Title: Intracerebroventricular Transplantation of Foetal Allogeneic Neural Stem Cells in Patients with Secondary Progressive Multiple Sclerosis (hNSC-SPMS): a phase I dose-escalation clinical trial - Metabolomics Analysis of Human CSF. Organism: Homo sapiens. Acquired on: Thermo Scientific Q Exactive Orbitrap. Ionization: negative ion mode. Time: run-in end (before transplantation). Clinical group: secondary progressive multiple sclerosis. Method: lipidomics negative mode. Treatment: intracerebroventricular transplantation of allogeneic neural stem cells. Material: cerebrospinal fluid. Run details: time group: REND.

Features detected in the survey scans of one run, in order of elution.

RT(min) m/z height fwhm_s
3.36 833.1911 4.8e4 5
3.36 840.5764 2.7e4 5
3.36 815.1806 2.6e4 6
3.36 238.9899 1.7e4 28
3.36 826.5615 1.7e4 2
3.36 501.0881 1.4e4 27
3.36 206.0932 1.2e4 74
3.36 344.9993 1.2e4 19
3.37 896.1918 4.6e4 4
3.37 869.1672 4.4e4 5
3.37 254.9976 2.1e4 24
3.37 802.5617 1.7e4 3
3.37 204.0261 1.2e4 24
3.37 162.0664 1.0e4 15
3.38 816.5771 3.3e4 3
3.38 649.5533 2.4e4 4
3.38 203.0593 1.0e4 9
3.38 425.0540 9.8e3 4
3.38 212.9476 8.8e3 2
3.39 204.1237 8.6e3 4
3.39 239.2016 8.7e3 4
3.40 188.0097 3.4e4 29
3.40 237.9924 1.8e4 23
3.40 174.9913 1.7e4 25
3.40 209.0929 1.5e4 78
3.40 605.4794 1.3e4 2
3.40 364.9886 9.3e3 7
3.40 171.0142 9.0e3 6
3.40 205.1091 8.5e3 2
3.40 212.0927 7.5e3 4
3.41 533.3526 4.1e4 24
3.41 127.0502 1.5e4 96
3.41 842.5916 1.3e4 4
3.41 224.9739 1.1e4 21
3.41 192.0773 1.0e4 13
3.41 182.1180 9.9e3 30
3.41 127.0001 8.8e3 9
3.41 367.3586 7.8e4 5
3.41 524.1126 1.9e4 28
3.41 164.9624 1.3e4 84
3.41 196.1087 1.1e4 30
3.41 142.0863 1.0e4 48
3.41 173.0713 8.2e3 2
3.42 267.1355 1.0e4 18
3.42 255.1718 1.0e4 25
3.42 237.0650 7.2e3 4
3.43 157.0974 4.7e4 79
3.43 794.5488 1.4e4 3
3.43 156.9801 1.2e4 50
3.43 152.0820 1.2e4 23
3.43 301.0239 1.1e4 21
3.43 804.5779 4.3e4 3
3.43 135.0553 1.1e4 24
3.43 217.0755 9.5e3 15
3.43 177.0663 9.4e3 11
3.43 475.3833 8.5e3 2
3.44 818.5932 7.4e4 3
3.44 474.3881 5.8e4 20
3.44 663.5692 1.9e4 4
3.44 156.1021 1.4e4 67
3.44 125.0708 1.3e4 58
3.44 159.9781 8.5e3 7
3.45 821.5677 1.4e4 4
3.45 240.1608 1.1e4 3
3.45 126.0549 1.1e4 65
3.45 844.6086 1.6e4 4
3.45 227.1400 1.4e4 55
3.45 200.1288 1.3e4 63
3.45 868.6075 1.1e4 3
3.45 274.1666 1.0e4 2
3.45 219.9774 1.0e4 16
3.45 246.1249 9.1e3 6
3.45 178.9423 8.5e3 4
3.45 173.0713 8.3e3 5
3.46 381.3743 3.2e4 6
3.46 188.9712 2.7e4 29
3.46 214.1446 2.5e4 79
3.46 210.1132 2.0e4 41
3.46 243.1352 1.4e4 30
3.46 351.2521 1.3e4 14
3.46 223.1201 1.2e4 6
3.46 146.0813 1.2e4 62
3.46 281.1875 9.1e3 7
3.46 142.0499 8.1e3 3
3.46 180.0772 7.8e3 6
3.47 199.1085 1.3e4 75
3.47 179.0562 1.0e4 13
3.47 254.9487 9.8e3 4
3.47 187.1082 9.4e3 3
3.47 225.1858 9.4e3 4
3.47 742.5393 8.5e3 3
3.47 207.0876 8.4e3 7
3.48 222.6782 9.8e3 6
3.48 154.9464 9.6e3 6
3.48 425.3641 8.7e3 7
3.48 240.1242 8.4e3 5
3.48 194.9813 2.2e4 26
3.48 521.3905 1.3e4 8
3.48 204.1237 9.3e3 3
3.48 572.1127 9.2e3 7
3.48 536.3810 7.8e3 5
3.49 593.3736 3.6e4 17
3.49 171.1132 2.9e4 83
3.49 511.3589 2.5e4 10
3.49 184.1086 9.1e3 8
3.49 327.1929 8.4e3 4
3.50 261.1458 1.6e4 69
3.50 274.1665 1.3e4 5
3.51 520.3938 4.6e4 21
3.51 579.3578 1.9e4 13
3.51 244.1556 1.3e4 66
3.51 197.1178 1.0e4 4
3.51 449.0983 9.2e3 5
3.51 223.9770 8.5e3 4
3.51 395.3898 2.2e4 5
3.51 469.4055 1.5e4 3
3.51 341.2083 9.2e3 13
3.51 238.1449 8.4e3 2
3.52 171.0768 1.1e4 62
3.52 548.4252 1.0e4 11
3.53 337.2366 1.5e4 41
3.53 223.1086 1.4e4 47
3.53 175.9680 1.2e4 19
3.53 233.1547 1.2e4 22
3.53 192.1025 1.0e4 10
3.53 171.0142 9.0e3 4
3.54 594.3757 1.7e4 18
3.54 132.0443 1.0e4 6
3.54 202.1444 9.7e3 3
3.54 201.1128 9.5e3 8
3.54 491.0907 9.1e3 6
3.54 181.0533 7.3e3 2
3.55 179.0707 9.6e3 15
3.55 231.1432 9.6e3 13
3.55 213.1131 8.5e3 5
3.55 281.1875 7.9e3 2
3.55 169.0862 1.2e4 74
3.55 139.0503 9.2e3 12
3.55 178.9423 8.5e3 4
3.55 135.0441 7.8e3 5
3.55 179.0932 7.1e3 5
3.55 674.0989 7.0e3 3
3.56 131.0702 8.4e3 2
3.56 185.9106 8.1e3 10
3.56 210.0664 7.6e3 4
3.56 243.0535 7.6e3 6
3.57 547.4228 2.7e4 14
3.57 683.5841 1.2e4 3
3.57 214.1084 1.1e4 16
3.57 239.2016 9.8e3 11
3.57 311.0997 9.0e3 5
3.57 184.1337 8.5e3 6
3.57 254.9488 8.3e3 4
3.57 279.2334 7.8e3 3
3.57 657.1576 7.7e3 3
3.57 449.0623 7.6e3 6
3.58 202.0289 2.4e4 7
3.58 323.2209 1.3e4 42
3.58 597.1001 1.2e4 25
3.58 240.1607 8.8e3 7
3.59 174.0012 1.3e4 32
3.59 397.2449 9.3e3 6
3.59 171.0142 8.9e3 4
3.59 250.1451 8.5e3 4
3.59 202.1445 8.4e3 3
3.59 425.3642 8.3e3 3
3.59 223.1200 8.2e3 3
3.60 288.9959 9.0e3 4
3.60 188.0923 8.4e3 5
3.60 226.1196 7.9e3 13
3.60 192.1025 7.7e3 3
3.60 197.1543 7.0e3 3
3.61 505.0520 1.0e4 7
3.61 747.1372 1.0e4 11
3.61 187.1334 9.0e3 24
3.61 627.5211 8.3e3 2
3.61 251.1404 8.0e3 10
3.61 683.1729 7.7e3 5
3.61 719.3443 7.7e3 3
3.61 223.3766 1.6e4 8
3.61 181.9521 1.1e4 29
3.61 719.1498 1.0e4 6
3.62 194.1181 1.0e4 12
3.62 497.1680 8.4e3 8
3.62 140.0819 8.2e3 2
3.63 222.6783 1.2e4 5
3.63 205.9616 1.1e4 16
3.63 143.0816 1.1e4 51
3.63 225.1858 1.0e4 15
3.63 257.1761 7.8e3 3
3.63 224.0321 7.0e4 35
3.63 653.4600 1.1e4 5
3.63 243.1603 9.3e3 7
3.63 180.0773 8.3e3 4
3.64 202.0290 2.0e4 8
3.64 344.9994 7.2e3 3
3.65 779.5180 1.2e4 13
3.66 618.4857 3.2e4 12
3.66 351.2521 1.1e4 4
3.66 168.0771 7.7e3 4
3.66 162.0189 1.0e4 3
3.66 311.0998 9.3e3 5
3.66 201.1129 8.9e3 6
3.67 219.1137 1.1e4 29
3.67 455.1661 1.0e4 17
3.67 232.1555 1.0e4 5
3.67 145.0860 9.8e3 5
3.67 199.0973 9.7e3 6
3.67 215.0926 8.7e3 6
3.67 294.1827 6.9e3 4
3.68 617.4831 5.2e4 15
3.68 655.5529 2.2e4 5
3.68 782.5475 2.0e4 14
3.68 605.4468 1.3e4 14
3.68 619.4839 1.0e4 6
3.68 192.0773 9.6e3 8
3.68 701.5436 5.9e4 14
3.68 755.5280 1.7e4 12
3.68 706.5723 1.2e4 16
3.68 229.1194 7.0e3 2
3.68 307.1949 6.7e3 3
3.69 257.1760 1.0e4 8
3.69 403.0006 8.1e3 4
3.70 703.5434 1.5e4 14
3.70 646.1317 1.1e4 6
3.70 425.3641 7.8e3 5
3.70 784.5482 7.4e3 3
3.70 765.5577 6.9e3 7
3.70 397.3327 6.9e3 4
3.71 683.5839 1.7e4 6
3.71 175.0969 9.2e3 4
3.71 245.1509 9.8e3 4
3.71 188.0824 8.3e3 5
3.71 265.1561 7.3e3 2
3.73 283.2284 7.4e3 8
3.74 705.5721 3.6e4 16
3.74 505.0516 9.6e3 6
3.74 250.1451 8.5e3 11
3.74 702.5456 3.3e4 14
3.74 674.5676 1.0e4 7
3.74 161.9128 9.0e3 22
3.75 503.2022 9.0e3 4
3.75 473.2186 8.5e3 8
3.76 762.5638 4.5e4 15
3.76 535.4065 1.3e4 15
3.76 403.0005 1.1e4 4
3.76 469.0297 9.4e3 19
3.76 749.5474 8.7e3 6
3.76 594.3757 8.1e3 6
3.76 479.2559 7.4e3 9
3.77 704.5693 6.6e4 16
3.77 673.5637 1.3e4 13
3.77 779.5724 1.3e4 11
3.77 222.6783 1.2e4 4
3.77 235.1452 8.0e3 6
3.77 280.1669 6.9e3 3
3.77 845.6377 1.8e4 15
3.77 572.1124 1.1e4 23
3.77 131.0702 9.8e3 49
3.77 463.1981 8.7e3 7
3.77 175.1332 8.2e3 3
3.78 761.5614 7.0e4 15
3.78 240.1607 8.6e3 10
3.78 128.0341 7.4e3 5
3.78 147.0553 7.3e3 7
3.79 737.5176 1.5e4 15
3.79 171.0657 1.0e4 25
3.79 232.1554 7.7e3 3
3.79 548.4247 7.2e3 4
3.80 747.5465 3.4e4 16
3.80 763.5638 1.9e4 13
3.80 214.1083 1.1e4 23
3.80 243.1796 1.0e4 14
3.80 715.6110 9.0e4 16
3.80 327.1926 8.5e3 3
3.80 139.0502 6.8e3 2
3.80 438.8293 6.6e3 5
3.81 764.5355 1.2e4 10
3.81 846.6400 1.2e4 7
3.81 215.1287 9.2e3 17
3.81 142.0499 8.0e3 6
3.81 202.0981 7.8e3 3
3.81 199.0972 7.4e3 9
3.82 646.1318 1.0e4 19
3.82 259.1219 8.5e3 15
3.82 647.1300 1.1e4 24
3.82 449.2947 8.2e3 4
3.82 274.1666 7.3e3 14
3.82 279.2333 6.7e3 3
3.83 173.0925 2.2e4 80
3.83 202.0290 1.4e4 5
3.83 205.0978 8.6e3 6
3.83 155.0704 7.1e3 4
3.83 140.0818 7.0e3 3
3.83 201.1128 6.9e3 3
3.84 257.1510 1.4e4 69
3.84 445.2399 8.3e3 5
3.84 311.0996 8.0e3 6
3.84 385.1730 7.0e3 3
3.84 239.2016 1.0e4 23
3.84 196.1086 9.2e3 8
3.84 188.0923 8.4e3 7
3.84 238.1449 8.1e3 16
3.84 505.0520 7.7e3 4
3.85 821.6482 1.9e4 17
3.85 831.6769 1.5e4 11
3.85 905.6593 1.2e4 16
3.85 729.1786 8.4e3 5
3.85 235.1452 8.4e3 4
3.86 716.6137 5.4e4 17
3.86 1027.8957 7.9e3 2
3.87 774.6374 1.3e4 22
3.87 787.6743 3.6e4 18
3.87 220.1092 9.5e3 6
3.87 448.0835 9.2e3 8
3.87 327.1928 8.6e3 20
3.87 226.1083 7.7e3 6
3.88 823.6472 1.4e4 10
3.88 469.0296 1.2e4 2
3.88 292.0257 9.1e3 4
3.88 359.1505 8.1e3 5
3.88 139.0502 8.1e3 3
3.88 215.0926 8.1e3 5
3.89 849.6692 1.1e4 14
3.89 177.0662 8.2e3 6
3.89 286.2030 7.9e3 16
3.89 298.1568 7.5e3 4
3.90 403.0006 7.6e3 4
3.90 719.1499 7.5e3 3
3.90 597.1004 9.9e3 2
3.90 691.5665 9.4e3 10
3.90 255.1718 8.0e3 5
3.91 478.2944 9.9e3 7
3.91 438.1773 9.0e3 20
3.91 1016.8542 8.6e3 8
3.92 848.6677 1.7e4 16
3.92 202.0290 1.5e4 3
3.92 845.6923 1.2e4 12
3.92 391.1920 8.4e3 4
3.92 521.3899 8.1e3 4
3.92 197.1178 9.2e3 12
3.92 235.1452 8.9e3 3
3.92 183.0365 8.8e3 8
3.94 906.6606 7.7e3 4
3.95 300.0443 1.0e4 22
3.95 554.3469 8.5e3 5
3.95 225.1858 8.5e3 4
3.95 245.1508 8.1e3 10
3.95 729.1789 8.0e3 3
3.95 1028.8992 7.3e3 4
3.95 773.6348 1.9e4 17
3.95 860.7106 1.2e4 23
3.95 832.6782 1.2e4 15
3.95 135.0553 9.3e3 11
3.96 188.0824 9.9e3 14
3.96 187.1334 9.5e3 16
3.96 929.7683 9.2e3 8
3.96 479.2558 9.2e3 7
3.96 142.0499 8.5e3 8
3.96 329.0222 8.2e3 4
3.96 175.0969 8.1e3 5
3.96 196.1087 7.1e3 4
3.97 502.2089 9.8e3 18
3.97 859.7083 1.9e4 20
3.97 990.8381 1.1e4 16
3.97 455.2025 9.6e3 13
3.97 168.0771 7.9e3 3
3.97 259.1219 7.7e3 6
3.97 232.1554 7.5e3 3
3.98 1098.9591 9.8e3 13
3.98 265.1560 8.9e3 4
3.98 302.1976 8.8e3 5
3.98 202.0982 8.7e3 20
3.98 235.1452 7.9e3 10
3.98 478.2170 7.8e3 4
3.98 197.8076 7.4e3 5
3.99 267.1355 6.8e3 4
4.00 242.1399 1.1e4 27
4.00 463.1979 1.0e4 11
4.00 439.1532 1.0e4 28
4.00 597.1002 9.6e3 7
4.00 184.1085 7.0e3 3
4.00 173.8850 6.4e3 6
4.00 231.1348 2.2e4 74
4.00 147.0554 9.2e3 17
4.00 702.3371 8.2e3 2
4.00 255.1717 7.5e3 3
4.00 250.1450 7.3e3 3
4.00 251.1404 7.3e3 4
4.00 154.9328 7.0e3 5
4.01 231.1432 9.6e3 25
4.01 253.0755 9.0e3 4
4.01 341.2083 8.2e3 3
4.02 239.1588 8.9e3 12
4.02 365.2190 8.8e3 15
4.02 174.9913 8.3e3 8
4.02 231.0904 7.8e3 4
4.02 167.0706 6.5e3 4
4.03 453.2718 1.7e4 74
4.03 306.2006 1.1e4 13
